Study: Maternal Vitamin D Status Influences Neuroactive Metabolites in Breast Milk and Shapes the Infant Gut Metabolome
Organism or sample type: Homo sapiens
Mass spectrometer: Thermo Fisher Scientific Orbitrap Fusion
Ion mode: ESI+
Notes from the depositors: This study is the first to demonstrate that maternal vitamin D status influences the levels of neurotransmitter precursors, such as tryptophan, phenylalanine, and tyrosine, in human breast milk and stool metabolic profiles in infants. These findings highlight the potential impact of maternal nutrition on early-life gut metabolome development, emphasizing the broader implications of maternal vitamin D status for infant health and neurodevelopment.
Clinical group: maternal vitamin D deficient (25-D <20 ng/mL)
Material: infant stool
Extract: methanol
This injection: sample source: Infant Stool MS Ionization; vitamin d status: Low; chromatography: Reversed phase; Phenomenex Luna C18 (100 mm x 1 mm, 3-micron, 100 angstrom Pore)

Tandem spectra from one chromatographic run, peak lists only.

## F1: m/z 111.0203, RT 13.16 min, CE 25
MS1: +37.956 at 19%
mz[55.9346]=14
mz[57.9349]=13
mz[69.0447]=17
mz[72.9372]=59
mz[74.9371]=11
mz[77.9988]=233
mz[78.9990]=20
mz[87.0041]=999
mz[88.0043]=352
mz[90.9478]=117
mz[96.0093]=47
mz[97.0095]=102
mz[98.9614]=19
mz[99.9479]=18
mz[106.0150]=12
mz[108.9582]=50

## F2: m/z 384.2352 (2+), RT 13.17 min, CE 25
mz[87.0442]=82
mz[89.0597]=795
mz[94.0719]=57
mz[97.9713]=55
mz[102.0674]=101
mz[117.1146]=63
mz[121.9027]=68
mz[124.0808]=112
mz[127.1116]=84
mz[133.0858]=999
mz[143.0342]=79
mz[144.5053]=73
mz[146.3979]=78
mz[150.9362]=73
mz[150.9458]=83
mz[173.5487]=88
mz[174.0362]=77
mz[177.1120]=648
mz[199.1246]=151
mz[202.0777]=290
mz[211.0781]=81
mz[217.7898]=95
mz[221.1386]=164
mz[240.7206]=109
mz[280.7727]=94
mz[310.9796]=99
mz[529.8052]=106
mz[683.4581]=124

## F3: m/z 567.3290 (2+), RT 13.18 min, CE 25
mz[111.0440]=80
mz[131.0699]=73
mz[133.0858]=999
mz[134.0892]=46
mz[137.0594]=60
mz[151.0965]=74
mz[155.0702]=103
mz[157.0860]=44
mz[173.5435]=183
mz[175.0961]=53
mz[177.1123]=285
mz[195.1228]=154
mz[199.0966]=97
mz[202.0777]=143
mz[239.1489]=218
mz[243.1223]=76
mz[283.1751]=118
mz[287.1487]=140
mz[324.3776]=43
mz[327.2018]=95
mz[331.1754]=65
mz[332.1794]=55
mz[332.8239]=43
mz[371.2263]=66
mz[375.2004]=61
mz[426.2447]=56
mz[567.3314]=545
mz[908.7173]=54

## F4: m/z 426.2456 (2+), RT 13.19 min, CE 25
mz[99.0441]=150
mz[101.0597]=137
mz[111.0440]=490
mz[122.0647]=103
mz[129.0545]=895
mz[133.0858]=897
mz[147.0651]=406
mz[149.0447]=704
mz[155.0700]=166
mz[167.0553]=999
mz[173.0812]=93
mz[173.5411]=279
mz[173.5498]=248
mz[175.0964]=99
mz[177.1120]=370
mz[199.0966]=97
mz[202.0777]=254
mz[219.1225]=145
mz[241.1357]=175
mz[263.1486]=178
mz[269.2114]=956
mz[287.2220]=197
mz[288.6801]=88
mz[403.3426]=224
mz[405.3217]=130
mz[426.2486]=114
mz[631.3520]=123
mz[675.3756]=133

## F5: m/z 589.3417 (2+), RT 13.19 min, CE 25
mz[111.0441]=105
mz[113.0596]=55
mz[131.0701]=65
mz[133.0858]=999
mz[137.0596]=54
mz[155.0702]=141
mz[157.0860]=51
mz[177.1121]=307
mz[195.1227]=123
mz[199.0970]=81
mz[202.0777]=95
mz[221.1382]=69
mz[239.1490]=161
mz[243.1230]=119
mz[283.1756]=110
mz[287.1493]=177
mz[327.2014]=85
mz[331.1755]=109
mz[371.2287]=88
mz[375.2014]=115
mz[419.2267]=55
mz[463.2543]=50
mz[567.3319]=50
mz[589.3444]=718
mz[913.5166]=51
mz[957.5529]=107
mz[1001.5778]=66
mz[1134.6726]=65

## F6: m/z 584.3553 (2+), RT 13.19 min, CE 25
mz[120.2228]=70
mz[124.4923]=66
mz[128.1304]=73
mz[133.0858]=568
mz[136.3942]=84
mz[163.7974]=78
mz[173.5430]=116
mz[177.1121]=321
mz[195.1229]=117
mz[199.1254]=107
mz[202.0777]=231
mz[239.1486]=129
mz[246.9000]=99
mz[283.1753]=109
mz[286.1517]=95
mz[392.5403]=101
mz[395.7907]=129
mz[523.3069]=111
mz[567.3318]=879
mz[567.8325]=606
mz[568.3359]=296
mz[575.8441]=999
mz[576.3470]=679
mz[576.8509]=258
mz[629.7236]=127
mz[914.1776]=105
mz[962.2689]=105
mz[1068.0704]=116

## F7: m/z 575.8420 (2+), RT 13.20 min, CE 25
mz[110.3559]=94
mz[110.4474]=90
mz[113.8682]=100
mz[126.5639]=122
mz[127.8827]=99
mz[133.0858]=999
mz[141.0726]=113
mz[145.0132]=125
mz[155.0703]=207
mz[157.9658]=133
mz[173.5413]=516
mz[173.5503]=262
mz[177.1125]=375
mz[189.8918]=149
mz[195.1224]=167
mz[202.0777]=436
mz[247.4906]=146
mz[250.7958]=166
mz[402.9621]=178
mz[567.3311]=698
mz[567.8331]=391
mz[575.8422]=186
mz[685.5894]=239
mz[872.4694]=173
mz[910.2142]=159
mz[910.7427]=188
mz[921.7955]=150

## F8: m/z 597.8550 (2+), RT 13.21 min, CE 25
mz[133.0858]=999
mz[143.0117]=93
mz[150.9317]=134
mz[150.9382]=112
mz[165.0882]=114
mz[169.4607]=96
mz[170.1167]=123
mz[175.0961]=118
mz[177.1119]=365
mz[195.1232]=138
mz[199.0974]=121
mz[202.0777]=266
mz[208.3678]=106
mz[239.1489]=120
mz[243.1224]=130
mz[249.2004]=103
mz[331.1760]=162
mz[363.6186]=118
mz[375.2005]=119
mz[589.3445]=646
mz[589.8510]=596
mz[590.3476]=150
mz[597.8560]=248
mz[792.5955]=118
mz[1133.6577]=333
mz[1134.6655]=142
mz[1150.6830]=556
mz[1151.6938]=331

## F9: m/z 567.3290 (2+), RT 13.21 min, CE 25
mz[111.0441]=104
mz[131.0703]=60
mz[133.0858]=999
mz[134.0892]=67
mz[137.0598]=52
mz[155.0701]=125
mz[173.5435]=74
mz[177.1122]=331
mz[195.1228]=162
mz[199.0966]=87
mz[202.0777]=106
mz[221.1383]=53
mz[239.1489]=154
mz[243.1228]=74
mz[272.1567]=51
mz[283.1752]=156
mz[287.1493]=146
mz[294.1678]=60
mz[327.2021]=126
mz[331.1744]=84
mz[371.2281]=134
mz[375.2019]=69
mz[404.2361]=51
mz[415.2542]=67
mz[419.2294]=80
mz[563.4568]=51
mz[567.3311]=425
mz[610.3412]=59

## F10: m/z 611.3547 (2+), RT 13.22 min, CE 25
mz[111.0439]=60
mz[131.0703]=66
mz[133.0858]=999
mz[151.0963]=54
mz[155.0704]=86
mz[173.5440]=84
mz[175.0970]=52
mz[177.1121]=294
mz[195.1224]=139
mz[199.0968]=87
mz[202.0777]=93
mz[221.1380]=62
mz[239.1491]=162
mz[243.1230]=108
mz[263.5157]=53
mz[283.1750]=190
mz[287.1494]=174
mz[327.2018]=103
mz[331.1759]=129
mz[371.2287]=102
mz[375.2009]=92
mz[415.2549]=97
mz[419.2271]=67
mz[463.2551]=56
mz[589.3443]=54
mz[611.3573]=521
mz[1178.7134]=304
mz[1179.7140]=135

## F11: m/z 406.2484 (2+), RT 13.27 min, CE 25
mz[88.2462]=68
mz[89.0598]=507
mz[94.7157]=96
mz[99.1836]=83
mz[102.0675]=151
mz[109.0762]=79
mz[110.6186]=104
mz[115.6659]=98
mz[117.8240]=94
mz[119.5505]=100
mz[123.3435]=135
mz[124.0635]=105
mz[133.0859]=999
mz[173.5472]=285
mz[177.1121]=619
mz[202.0777]=393
mz[221.1386]=372
mz[341.9262]=163
mz[355.1229]=161
mz[385.2154]=157
mz[391.7396]=149

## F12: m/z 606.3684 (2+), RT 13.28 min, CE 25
mz[131.0700]=84
mz[133.0858]=720
mz[154.9239]=77
mz[173.5449]=431
mz[177.1120]=240
mz[182.4091]=90
mz[195.1225]=145
mz[199.0964]=73
mz[202.0777]=204
mz[239.1488]=124
mz[283.1762]=99
mz[327.2012]=195
mz[331.1756]=172
mz[371.2296]=95
mz[375.2018]=80
mz[408.0409]=75
mz[416.1132]=73
mz[444.1871]=85
mz[519.6109]=87
mz[589.3450]=733
mz[589.8467]=723
mz[590.3464]=249
mz[596.9082]=83
mz[597.8583]=999
mz[598.3592]=666
mz[598.8605]=236
mz[631.6291]=83
mz[1175.5126]=78

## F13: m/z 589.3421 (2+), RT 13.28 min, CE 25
mz[111.0441]=51
mz[113.0598]=61
mz[131.0703]=64
mz[133.0858]=999
mz[134.0896]=61
mz[137.0596]=92
mz[150.9330]=53
mz[155.0701]=108
mz[177.1122]=286
mz[195.1225]=162
mz[199.0968]=51
mz[202.0777]=94
mz[219.1228]=51
mz[221.1385]=83
mz[228.1274]=54
mz[239.1490]=178
mz[243.1226]=109
mz[283.1753]=156
mz[287.1489]=117
mz[327.2015]=98
mz[331.1761]=99
mz[371.2277]=61
mz[375.2021]=80
mz[415.2545]=53
mz[463.2534]=52
mz[589.3448]=351
mz[958.5555]=68
mz[1045.6023]=49

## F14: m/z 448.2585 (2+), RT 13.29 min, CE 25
mz[96.2902]=91
mz[98.8558]=114
mz[99.0442]=186
mz[101.9755]=107
mz[103.7696]=115
mz[111.0441]=187
mz[113.2462]=100
mz[113.5977]=121
mz[118.7992]=106
mz[133.0859]=999
mz[148.1029]=129
mz[149.0228]=269
mz[151.8022]=122
mz[155.0704]=153
mz[164.6775]=169
mz[173.5393]=310
mz[173.5475]=701
mz[177.1118]=177
mz[182.2874]=139
mz[196.0178]=160
mz[202.0777]=539
mz[211.7422]=185
mz[224.0650]=169
mz[234.1753]=171
mz[258.9308]=154
mz[414.2741]=176
mz[448.2599]=234
mz[575.9868]=192

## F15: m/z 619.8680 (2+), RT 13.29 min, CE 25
mz[116.3830]=67
mz[118.7298]=67
mz[133.0858]=999
mz[134.0283]=80
mz[150.9198]=69
mz[150.9417]=77
mz[170.1942]=103
mz[174.8953]=75
mz[177.1120]=390
mz[201.6463]=78
mz[202.0777]=258
mz[239.1490]=155
mz[283.1750]=186
mz[287.1489]=144
mz[305.8058]=93
mz[331.1762]=101
mz[398.9390]=100
mz[415.2544]=111
mz[429.6800]=95
mz[567.8323]=102
mz[611.3584]=314
mz[611.8652]=541
mz[612.3655]=297
mz[619.8716]=377
mz[1177.6840]=232
mz[1178.7054]=140
mz[1194.7113]=547
mz[1195.7104]=265

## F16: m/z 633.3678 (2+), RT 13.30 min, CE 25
mz[131.0704]=58
mz[133.0858]=999
mz[137.0594]=64
mz[155.0702]=79
mz[173.5477]=57
mz[175.0963]=55
mz[177.1121]=334
mz[195.1227]=81
mz[199.0967]=42
mz[202.0777]=62
mz[221.1379]=54
mz[239.1489]=200
mz[243.1228]=95
mz[283.1757]=156
mz[287.1496]=149
mz[316.1790]=49
mz[327.2014]=129
mz[331.1760]=125
mz[371.2292]=57
mz[375.2025]=113
mz[415.2546]=83
mz[419.2279]=67
mz[463.2570]=50
mz[507.2799]=40
mz[633.3695]=502
mz[1089.6348]=52
mz[1222.7356]=201
mz[1223.7363]=86

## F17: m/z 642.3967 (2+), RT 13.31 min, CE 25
mz[131.0700]=104
mz[133.0858]=999
mz[150.9279]=105
mz[150.9386]=116
mz[155.0697]=85
mz[173.5447]=129
mz[175.0968]=110
mz[177.1121]=422
mz[192.7694]=96
mz[195.1225]=129
mz[197.1079]=83
mz[202.0777]=275
mz[235.1232]=89
mz[239.1489]=103
mz[296.9350]=89
mz[386.8322]=95
mz[461.7086]=103
mz[464.7223]=94
mz[481.5487]=93
mz[633.3715]=179
mz[633.8829]=344
mz[634.3876]=171
mz[642.3929]=145
mz[710.9059]=104
mz[820.0858]=110
mz[1094.3361]=118
mz[1174.4915]=103
mz[1276.5966]=105

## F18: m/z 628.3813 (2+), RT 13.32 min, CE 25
mz[133.0858]=999
mz[150.9275]=98
mz[150.9335]=100
mz[150.9395]=98
mz[155.0703]=102
mz[173.5404]=101
mz[176.4141]=94
mz[177.1122]=442
mz[184.5404]=106
mz[195.1227]=146
mz[202.0777]=323
mz[213.7848]=93
mz[238.5385]=93
mz[239.1493]=287
mz[256.8351]=104
mz[283.1761]=110
mz[285.9333]=97
mz[327.2011]=156
mz[375.2024]=129
mz[389.1318]=108
mz[405.6143]=111
mz[455.1771]=105
mz[611.3575]=763
mz[611.8596]=360
mz[612.3597]=199
mz[619.8710]=944
mz[620.3732]=523
mz[620.8740]=240

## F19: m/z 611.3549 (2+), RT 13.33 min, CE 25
mz[111.0440]=55
mz[113.0597]=54
mz[133.0858]=999
mz[134.0891]=64
mz[151.0964]=57
mz[155.0702]=103
mz[175.0966]=54
mz[177.1120]=374
mz[195.1228]=113
mz[199.0968]=57
mz[202.0777]=53
mz[221.1383]=80
mz[239.1490]=182
mz[243.1226]=97
mz[283.1752]=142
mz[287.1495]=115
mz[327.2014]=87
mz[331.1754]=79
mz[371.2287]=78
mz[375.2016]=66
mz[415.2541]=73
mz[419.2279]=72
mz[567.3323]=66
mz[589.3453]=78
mz[611.3577]=590
mz[957.5488]=54
mz[1001.5821]=50
mz[1178.7074]=53

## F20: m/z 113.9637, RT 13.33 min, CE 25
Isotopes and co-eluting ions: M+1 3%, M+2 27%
mz[51.0460]=17
mz[53.9552]=17
mz[61.0104]=27
mz[68.0495]=32
mz[69.0699]=46
mz[71.0295]=38
mz[72.9371]=26
mz[73.0468]=327
mz[75.0261]=22
mz[79.0210]=26
mz[79.0543]=39
mz[81.0003]=20
mz[86.0601]=24
mz[90.9478]=29
mz[91.0574]=999
mz[96.0807]=54
mz[97.0649]=21
mz[98.0015]=17

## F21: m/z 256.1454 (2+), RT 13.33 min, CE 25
mz[85.0284]=999
mz[88.0393]=375
mz[91.5530]=127
mz[92.0709]=121
mz[95.0855]=260
mz[110.1955]=163
mz[111.0803]=163
mz[129.0660]=164
mz[133.0636]=123
mz[144.1017]=286
mz[147.5885]=244
mz[150.9295]=128
mz[150.9398]=169
mz[157.5746]=170
mz[160.5961]=259
mz[162.1123]=373
mz[167.6045]=433
mz[174.6122]=179
mz[182.0964]=446
mz[195.6356]=350
mz[202.0777]=389
mz[210.0910]=229
mz[228.1020]=336
mz[283.4857]=128
mz[289.4295]=132
mz[296.1858]=165
mz[309.3421]=128
mz[505.6737]=141

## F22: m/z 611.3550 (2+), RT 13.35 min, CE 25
mz[111.0440]=81
mz[113.0597]=58
mz[131.0702]=62
mz[133.0858]=999
mz[134.0891]=85
mz[137.0597]=59
mz[155.0703]=80
mz[173.5432]=51
mz[175.0961]=59
mz[177.1120]=296
mz[178.1153]=50
mz[195.1226]=99
mz[199.0963]=115
mz[202.0777]=99
mz[221.1382]=65
mz[239.1489]=187
mz[240.1512]=43
mz[243.1228]=93
mz[272.1546]=45
mz[283.1753]=140
mz[287.1497]=108
mz[294.1665]=40
mz[327.2017]=69
mz[331.1751]=83
mz[371.2275]=101
mz[375.2003]=68
mz[415.2538]=47
mz[611.3585]=123

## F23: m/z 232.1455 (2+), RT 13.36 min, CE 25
mz[70.0215]=150
mz[71.1223]=162
mz[85.0284]=711
mz[86.9899]=404
mz[103.7290]=136
mz[105.0006]=255
mz[105.8293]=136
mz[106.6509]=131
mz[115.8456]=138
mz[124.9395]=151
mz[157.4273]=150
mz[173.5471]=999
mz[174.1281]=279
mz[191.5212]=166
mz[191.9711]=177
mz[192.8376]=178
mz[202.0777]=527
mz[212.9521]=253
mz[272.1859]=211
mz[273.9188]=152
mz[286.2016]=464
mz[342.2640]=501
mz[419.0216]=170
mz[419.3518]=166
mz[440.6958]=172

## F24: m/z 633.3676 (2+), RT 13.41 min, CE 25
mz[131.0702]=57
mz[133.0858]=999
mz[134.0893]=63
mz[137.0598]=55
mz[151.0965]=42
mz[155.0700]=104
mz[175.0963]=61
mz[177.1121]=345
mz[195.1228]=110
mz[199.0967]=71
mz[202.0777]=67
mz[221.1384]=76
mz[239.1491]=203
mz[243.1230]=112
mz[272.1544]=42
mz[283.1753]=181
mz[287.1492]=101
mz[294.1673]=48
mz[316.1799]=43
mz[327.2018]=149
mz[331.1754]=62
mz[371.2280]=80
mz[375.2019]=103
mz[419.2286]=76
mz[459.2788]=44
mz[589.8471]=39
mz[633.3705]=503
mz[1090.6300]=42

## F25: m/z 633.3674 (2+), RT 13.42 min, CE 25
mz[131.0702]=50
mz[133.0858]=999
mz[134.0891]=91
mz[137.0597]=62
mz[151.0965]=50
mz[155.0704]=74
mz[173.5427]=39
mz[175.0965]=49
mz[177.1121]=336
mz[178.1158]=41
mz[195.1226]=100
mz[199.0967]=88
mz[202.0777]=54
mz[221.1385]=77
mz[239.1490]=116
mz[243.1225]=105
mz[283.1749]=135
mz[284.1787]=43
mz[287.1493]=94
mz[327.2019]=101
mz[331.1754]=85
mz[371.2277]=95
mz[375.2015]=73
mz[415.2545]=85
mz[419.2288]=42
mz[589.8473]=46
mz[633.3696]=257
mz[634.8762]=59

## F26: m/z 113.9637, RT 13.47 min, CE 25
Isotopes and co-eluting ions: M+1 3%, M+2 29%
mz[61.0105]=32
mz[62.9898]=30
mz[68.0497]=42
mz[69.0700]=57
mz[71.0292]=42
mz[72.9372]=34
mz[73.0468]=222
mz[73.9825]=17
mz[79.0210]=38
mz[79.0543]=48
mz[81.0005]=26
mz[86.0601]=24
mz[90.0009]=26
mz[90.9476]=27
mz[91.0574]=999
mz[92.9081]=17
mz[93.0367]=17
mz[96.0808]=43
mz[97.0650]=24
mz[110.0407]=18

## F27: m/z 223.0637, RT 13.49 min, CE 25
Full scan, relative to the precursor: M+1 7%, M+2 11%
mz[89.0878]=85
mz[113.9636]=999
mz[131.9741]=300
mz[132.0447]=100
mz[132.9588]=291
mz[137.9642]=211
mz[138.0547]=121
mz[141.9585]=902
mz[149.0233]=164
mz[150.9130]=102
mz[150.9311]=121
mz[150.9379]=114
mz[155.9746]=660
mz[156.9826]=272
mz[159.9693]=403
mz[174.9933]=142
mz[176.0704]=171
mz[177.1276]=187
mz[177.9564]=460
mz[182.9616]=301
mz[200.9725]=635
mz[202.0777]=295
mz[223.0639]=305

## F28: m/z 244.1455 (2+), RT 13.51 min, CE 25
mz[69.0700]=182
mz[71.9506]=161
mz[81.0699]=258
mz[85.0284]=840
mz[88.0393]=643
mz[95.0854]=186
mz[107.0490]=284
mz[121.0647]=226
mz[123.1166]=182
mz[135.0803]=153
mz[140.7278]=154
mz[141.5883]=182
mz[144.1016]=212
mz[155.6042]=304
mz[157.5746]=273
mz[162.1124]=999
mz[162.6124]=191
mz[173.5438]=173
mz[181.6529]=152
mz[197.1361]=291
mz[202.0777]=423
mz[235.6317]=153
mz[270.1703]=162
mz[284.1855]=177
mz[298.2016]=209
mz[366.2634]=155
mz[400.2512]=268
mz[436.9849]=153

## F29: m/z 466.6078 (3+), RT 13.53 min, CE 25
mz[122.0098]=92
mz[131.0703]=114
mz[133.0859]=999
mz[134.6167]=95
mz[135.9708]=93
mz[155.0991]=104
mz[155.4126]=95
mz[164.9057]=107
mz[173.5439]=216
mz[177.1121]=346
mz[180.7049]=111
mz[202.0777]=400
mz[202.1478]=121
mz[220.0796]=137
mz[239.1494]=211
mz[252.6980]=142
mz[323.5417]=127
mz[327.2028]=173
mz[350.8715]=126
mz[415.2578]=141
mz[459.2787]=158
mz[618.8419]=125
mz[1245.5515]=141

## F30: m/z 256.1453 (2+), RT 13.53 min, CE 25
mz[79.0545]=188
mz[81.0700]=154
mz[85.0285]=999
mz[88.0395]=366
mz[91.0544]=128
mz[93.0701]=263
mz[95.0857]=246
mz[105.0700]=180
mz[107.0493]=140
mz[107.0856]=128
mz[109.1012]=140
mz[117.0699]=142
mz[131.0856]=167
mz[135.1168]=141
mz[144.1019]=323
mz[147.5886]=283
mz[153.5887]=143
mz[154.5964]=134
mz[160.5965]=288
mz[162.1125]=839
mz[167.6043]=653
mz[168.1059]=165
mz[174.6121]=462
mz[195.6356]=586
mz[196.1374]=197
mz[282.1697]=159
mz[296.1854]=146
mz[424.2511]=236

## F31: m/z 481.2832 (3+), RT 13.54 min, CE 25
mz[133.0858]=999
mz[150.9303]=87
mz[150.9369]=104
mz[153.5914]=66
mz[155.0701]=90
mz[160.0668]=77
mz[160.4534]=69
mz[164.0394]=83
mz[173.5437]=80
mz[177.1121]=385
mz[184.2033]=81
mz[195.1220]=86
mz[202.0777]=284
mz[213.6270]=84
mz[221.1385]=126
mz[239.1491]=157
mz[283.1748]=168
mz[371.2285]=165
mz[503.3079]=108
mz[574.3239]=109
mz[715.5157]=95

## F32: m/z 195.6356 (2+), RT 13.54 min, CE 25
mz[71.9404]=12
mz[72.9372]=110
mz[79.0545]=11
mz[85.0284]=26
mz[89.0597]=56
mz[90.9477]=96
mz[91.0544]=13
mz[93.0700]=15
mz[108.9583]=21
mz[112.9667]=52
mz[113.9636]=999
mz[126.9721]=12
mz[130.9773]=17
mz[131.0856]=13
mz[131.9742]=659
mz[133.0859]=32
mz[138.0661]=85
mz[154.9902]=164
mz[162.1122]=16
mz[167.6046]=13
mz[172.9774]=19
mz[173.5448]=20
mz[195.6357]=19
mz[202.0777]=16

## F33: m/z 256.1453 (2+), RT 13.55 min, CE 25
mz[79.0543]=184
mz[81.0700]=164
mz[85.0285]=999
mz[88.0394]=299
mz[91.0544]=161
mz[93.0699]=218
mz[95.0856]=295
mz[105.0699]=150
mz[107.0492]=127
mz[109.1012]=121
mz[117.0698]=121
mz[119.0854]=126
mz[131.0856]=169
mz[135.1168]=123
mz[144.1017]=281
mz[146.5806]=139
mz[147.5887]=289
mz[153.5886]=150
mz[154.5964]=201
mz[160.5965]=263
mz[162.1125]=770
mz[167.6043]=589
mz[168.1060]=155
mz[174.6121]=553
mz[195.6356]=509
mz[282.1702]=116
mz[296.1854]=150
mz[424.2511]=215

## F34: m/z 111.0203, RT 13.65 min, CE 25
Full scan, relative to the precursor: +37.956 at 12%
mz[55.9343]=19
mz[69.0449]=28
mz[72.9372]=111
mz[77.9988]=57
mz[87.0041]=999
mz[88.0042]=78
mz[90.9477]=152
mz[96.0093]=538
mz[97.0095]=591
mz[99.0140]=31
mz[106.0148]=144
mz[108.9582]=94
mz[111.0205]=32

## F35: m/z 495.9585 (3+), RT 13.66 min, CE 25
mz[131.0703]=90
mz[133.0859]=999
mz[134.0892]=79
mz[137.0596]=97
mz[150.9343]=100
mz[155.0700]=103
mz[173.5451]=70
mz[175.0960]=71
mz[177.1119]=363
mz[195.1232]=69
mz[195.2259]=58
mz[202.0777]=173
mz[221.1384]=70
mz[239.1489]=168
mz[243.1230]=65
mz[283.1754]=92
mz[301.1183]=131
mz[322.9037]=58
mz[327.2029]=74
mz[333.2975]=61
mz[371.2289]=114
mz[415.2541]=78
mz[419.2289]=60
mz[769.8986]=71
mz[1060.9467]=65
mz[1311.8909]=69
mz[1320.0874]=67
mz[1411.4481]=61

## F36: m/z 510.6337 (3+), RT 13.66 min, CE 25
mz[133.0858]=999
mz[134.0893]=64
mz[146.5301]=61
mz[155.0705]=101
mz[173.5416]=177
mz[173.5506]=104
mz[175.0971]=70
mz[177.1120]=309
mz[195.1226]=142
mz[202.0777]=132
mz[221.1386]=107
mz[225.2396]=61
mz[239.1491]=103
mz[283.1754]=167
mz[296.2849]=63
mz[327.2013]=112
mz[358.2015]=64
mz[375.2031]=67
mz[392.3907]=70
mz[415.2564]=138
mz[459.2792]=127
mz[460.1447]=104
mz[510.6367]=81
mz[575.2665]=72
mz[731.6488]=66
mz[1113.6842]=75
mz[1155.9326]=81
mz[1263.5183]=79

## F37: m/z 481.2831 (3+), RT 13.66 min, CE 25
mz[131.0704]=74
mz[133.0858]=999
mz[137.0596]=89
mz[140.8081]=63
mz[142.6518]=56
mz[150.8997]=57
mz[150.9300]=75
mz[150.9364]=91
mz[150.9545]=56
mz[151.0962]=82
mz[155.0699]=76
mz[172.6598]=69
mz[177.1120]=363
mz[195.1231]=97
mz[202.0777]=154
mz[221.1385]=81
mz[239.1487]=123
mz[239.7272]=69
mz[243.1229]=94
mz[283.1755]=84
mz[288.3208]=74
mz[295.3270]=84
mz[327.2012]=148
mz[335.1919]=68
mz[371.2278]=135
mz[415.2534]=147
mz[446.4156]=76
mz[657.4073]=79

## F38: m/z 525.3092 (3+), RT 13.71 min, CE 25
mz[133.0858]=999
mz[142.9804]=50
mz[155.0698]=62
mz[173.5463]=98
mz[177.1121]=353
mz[189.5653]=57
mz[202.0777]=196
mz[221.1397]=69
mz[227.0458]=53
mz[230.0990]=63
mz[236.6653]=57
mz[239.1492]=145
mz[255.3829]=57
mz[283.1760]=150
mz[308.5138]=53
mz[324.4026]=62
mz[327.2021]=83
mz[329.9940]=58
mz[371.2282]=66
mz[415.2534]=85
mz[507.2793]=71
mz[525.3109]=70
mz[648.8531]=70
mz[676.6243]=67
mz[1015.6026]=67
mz[1178.4681]=66
mz[1211.5792]=70
mz[1254.0415]=66

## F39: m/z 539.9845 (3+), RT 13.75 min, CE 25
mz[137.0597]=216
mz[173.5482]=385
mz[177.1123]=999
mz[179.5269]=209
mz[186.1353]=225
mz[202.0777]=782
mz[240.6418]=218
mz[244.1950]=319
mz[278.5470]=274
mz[283.1753]=338
mz[327.2008]=394
mz[1604.0085]=302

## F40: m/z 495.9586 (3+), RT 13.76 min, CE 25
mz[131.0699]=59
mz[132.9339]=54
mz[133.0858]=999
mz[134.0892]=96
mz[145.3254]=52
mz[155.0698]=84
mz[170.8756]=68
mz[173.5451]=124
mz[177.1122]=271
mz[179.7570]=64
mz[195.1227]=143
mz[196.2133]=62
mz[202.0777]=138
mz[239.1489]=178
mz[281.6611]=68
mz[283.1749]=108
mz[284.0917]=117
mz[290.4617]=83
mz[301.1184]=85
mz[317.6332]=70
mz[327.2022]=118
mz[371.2275]=114
mz[406.3213]=72
mz[459.2815]=94
mz[503.3085]=102
mz[595.4916]=76
mz[787.8382]=77

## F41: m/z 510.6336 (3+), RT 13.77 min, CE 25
mz[133.0858]=999
mz[134.0892]=93
mz[137.0597]=58
mz[155.0706]=62
mz[173.5472]=92
mz[177.1120]=356
mz[195.1226]=128
mz[199.0971]=67
mz[202.0777]=101
mz[221.1385]=99
mz[230.4866]=52
mz[239.1489]=56
mz[243.1229]=64
mz[250.1271]=55
mz[251.7770]=68
mz[283.1747]=162
mz[287.1505]=85
mz[302.1217]=61
mz[327.2019]=118
mz[371.2279]=100
mz[415.2542]=143
mz[419.2275]=53
mz[424.4264]=56
mz[459.2811]=104
mz[460.1443]=145
mz[461.1453]=54
mz[1016.0596]=56
mz[1057.8593]=59

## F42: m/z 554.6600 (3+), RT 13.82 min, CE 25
mz[142.3441]=207
mz[147.5877]=166
mz[152.6253]=177
mz[157.1396]=194
mz[170.8987]=185
mz[173.5484]=379
mz[175.0964]=263
mz[177.1120]=999
mz[195.1223]=280
mz[199.2383]=202
mz[202.0777]=737
mz[283.1762]=390
mz[358.2961]=245
mz[399.5195]=220
mz[415.2585]=265
mz[422.1822]=282
mz[459.3589]=309
mz[539.7811]=266
mz[700.4077]=312
mz[834.7844]=238
mz[1158.3347]=281

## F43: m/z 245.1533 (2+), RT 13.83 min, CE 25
mz[78.2506]=295
mz[79.7194]=289
mz[80.8002]=319
mz[81.0700]=330
mz[85.0284]=842
mz[88.0395]=433
mz[88.9356]=313
mz[111.5275]=314
mz[123.2316]=342
mz[142.9502]=285
mz[144.1017]=295
mz[150.2167]=284
mz[150.5623]=327
mz[173.5433]=353
mz[200.5282]=355
mz[202.0777]=999
mz[236.6405]=537
mz[274.0705]=319
mz[306.0671]=333
mz[389.0870]=307

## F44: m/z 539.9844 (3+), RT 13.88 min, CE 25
mz[143.9290]=183
mz[147.0769]=180
mz[152.9509]=163
mz[160.3745]=201
mz[161.7202]=183
mz[173.5474]=310
mz[174.5223]=218
mz[177.1121]=999
mz[185.8065]=227
mz[195.1232]=214
mz[202.0777]=727
mz[239.1483]=276
mz[255.5914]=225
mz[283.1750]=609
mz[326.9004]=268
mz[327.2014]=339
mz[328.8600]=269
mz[371.2284]=393
mz[415.2534]=478
mz[501.7286]=300
mz[909.7628]=270
mz[1575.4534]=274

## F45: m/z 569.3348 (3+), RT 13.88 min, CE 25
mz[158.3878]=272
mz[173.5425]=335
mz[173.5495]=288
mz[177.1120]=999
mz[202.0777]=596
mz[211.5082]=284
mz[232.0076]=284
mz[239.1490]=306
mz[314.1077]=298
mz[371.2278]=422
mz[459.2805]=320
mz[504.3920]=305
mz[584.6650]=329
mz[679.7325]=351
mz[727.0786]=310
mz[792.1778]=303

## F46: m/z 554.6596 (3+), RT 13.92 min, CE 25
mz[141.1005]=134
mz[173.5475]=360
mz[175.0966]=210
mz[177.1122]=999
mz[195.1222]=176
mz[202.0777]=396
mz[283.1761]=340
mz[325.7270]=185
mz[327.2025]=327
mz[336.3413]=185
mz[371.2289]=209
mz[415.2550]=253
mz[459.2827]=356
mz[503.3047]=263
mz[554.6613]=267
mz[819.7827]=213
mz[1515.0505]=252

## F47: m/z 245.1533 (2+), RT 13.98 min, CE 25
mz[69.0700]=224
mz[71.0857]=168
mz[85.0284]=999
mz[86.9899]=283
mz[87.0264]=156
mz[88.0393]=506
mz[95.0858]=218
mz[105.0003]=193
mz[127.0212]=205
mz[142.5961]=247
mz[144.1016]=186
mz[144.5668]=262
mz[162.1124]=702
mz[173.5435]=279
mz[199.1516]=433
mz[202.0777]=331
mz[204.1227]=171
mz[222.1504]=218
mz[256.1550]=192
mz[258.1703]=169
mz[270.1696]=150
mz[284.1858]=158
mz[298.2013]=516
mz[312.2173]=899
mz[313.2199]=168
mz[326.2326]=225
mz[368.2803]=564
mz[402.2663]=218

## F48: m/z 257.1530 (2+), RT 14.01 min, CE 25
mz[81.0700]=302
mz[85.0285]=999
mz[88.0394]=405
mz[93.0700]=116
mz[95.0856]=279
mz[105.0699]=187
mz[107.0492]=189
mz[109.1012]=172
mz[119.0855]=133
mz[121.0648]=109
mz[133.0648]=124
mz[144.1019]=226
mz[147.5886]=474
mz[154.5965]=489
mz[161.6043]=381
mz[162.1125]=947
mz[168.6122]=515
mz[169.1139]=119
mz[175.6200]=218
mz[196.6435]=175
mz[270.1699]=140
mz[282.1700]=202
mz[284.1857]=143
mz[296.1858]=194
mz[310.2014]=144
mz[324.2170]=160
mz[392.2792]=135
mz[426.2671]=178

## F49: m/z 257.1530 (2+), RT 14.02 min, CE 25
mz[81.0699]=261
mz[85.0284]=999
mz[88.0393]=316
mz[93.0699]=142
mz[95.0855]=260
mz[105.0699]=171
mz[107.0491]=128
mz[109.1012]=153
mz[119.0853]=153
mz[129.0546]=125
mz[144.1017]=227
mz[147.5886]=346
mz[148.0902]=133
mz[154.5964]=342
mz[155.0981]=160
mz[161.6042]=184
mz[162.1125]=823
mz[163.1158]=157
mz[168.6121]=288
mz[169.1138]=176
mz[175.6200]=122
mz[194.9407]=155
mz[217.9566]=176
mz[282.1700]=124
mz[284.1855]=125
mz[296.1855]=162
mz[426.2666]=137
mz[427.2704]=161

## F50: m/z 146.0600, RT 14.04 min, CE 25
mz[62.9292]=45
mz[72.0808]=62
mz[86.0604]=22
mz[89.9973]=24
mz[91.0543]=151
mz[100.0755]=70
mz[108.0146]=22
mz[117.0575]=45
mz[118.0650]=999
mz[121.9660]=112
mz[146.0599]=388

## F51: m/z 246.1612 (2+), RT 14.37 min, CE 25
mz[72.3437]=319
mz[81.2633]=289
mz[85.0284]=999
mz[86.9902]=340
mz[98.9843]=512
mz[105.0005]=566
mz[110.3117]=299
mz[110.6688]=250
mz[124.0868]=791
mz[173.5444]=577
mz[202.0777]=879
mz[205.0603]=556
mz[213.8582]=298
mz[215.9194]=327
mz[223.6604]=504
mz[272.1859]=435
mz[290.5696]=334
mz[300.2171]=537
mz[314.2328]=802
mz[370.2949]=989
mz[371.0782]=314
mz[371.2993]=552
mz[401.6976]=309
